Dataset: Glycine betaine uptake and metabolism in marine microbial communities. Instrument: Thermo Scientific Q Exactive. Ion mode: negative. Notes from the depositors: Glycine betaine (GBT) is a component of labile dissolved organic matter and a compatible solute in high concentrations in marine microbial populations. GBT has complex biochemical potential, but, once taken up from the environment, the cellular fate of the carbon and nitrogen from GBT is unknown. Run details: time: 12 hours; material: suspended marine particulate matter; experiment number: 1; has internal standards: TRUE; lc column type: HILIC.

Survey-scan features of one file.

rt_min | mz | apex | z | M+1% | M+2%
16.85 | 116.024 | 3.6e5 | - | - | -
16.85 | 190.073 | 3.5e5 | - | - | -
16.85 | 119.024 | 3.5e5 | - | - | -
16.85 | 173.082 | 3.5e5 | - | - | -
16.85 | 137.035 | 3.4e5 | - | - | -
16.85 | 146.035 | 3.2e5 | - | - | -
16.85 | 135.055 | 3.2e5 | - | - | -
16.85 | 138.066 | 3.1e5 | - | - | -
16.85 | 134.071 | 2.9e5 | - | - | -
16.85 | 87.008 | 2.6e5 | - | - | -
16.85 | 96.055 | 2.5e5 | - | - | -
16.85 | 164.046 | 2.5e5 | - | - | -
16.85 | 152.046 | 2.4e5 | - | - | -
16.85 | 204.089 | 2.3e5 | - | - | -
16.85 | 161.082 | 2.2e5 | - | - | -
16.85 | 94.029 | 2.1e5 | - | - | -
16.85 | 96.008 | 2.0e5 | - | - | -
16.85 | 139.050 | 2.0e5 | - | - | -
16.85 | 150.030 | 2.0e5 | - | - | -
16.85 | 135.067 | 1.9e5 | - | - | -
16.85 | 200.094 | 1.9e5 | - | - | -
16.85 | 165.077 | 1.7e5 | - | - | -
16.85 | 123.019 | 1.6e5 | - | - | -
16.85 | 108.055 | 1.6e5 | - | - | -
16.85 | 179.057 | 1.4e5 | - | - | -
16.85 | 112.998 | 1.2e5 | - | - | -
16.90 | 68.013 | 7.5e5 | - | - | -
16.90 | 66.008 | 6.9e5 | - | - | -
16.90 | 107.037 | 1.2e5 | - | - | -
16.92 | 60.967 | 9.9e5 | - | - | -
16.93 | 134.981 | 1.3e5 | - | - | -
16.93 | 94.992 | 9.0e4 | - | - | -
16.95 | 101.034 | 1.1e5 | - | - | -
16.96 | 348.870 | 1.1e5 | - | - | -
17.03 | 171.138 | 1.1e5 | - | - | -
17.06 | 120.056 | 1.0e6 | - | - | -
17.06 | 130.040 | 9.7e5 | - | - | -
17.06 | 121.051 | 9.6e5 | - | - | -
17.06 | 105.045 | 9.4e5 | - | - | -
17.06 | 122.035 | 9.0e5 | - | - | -
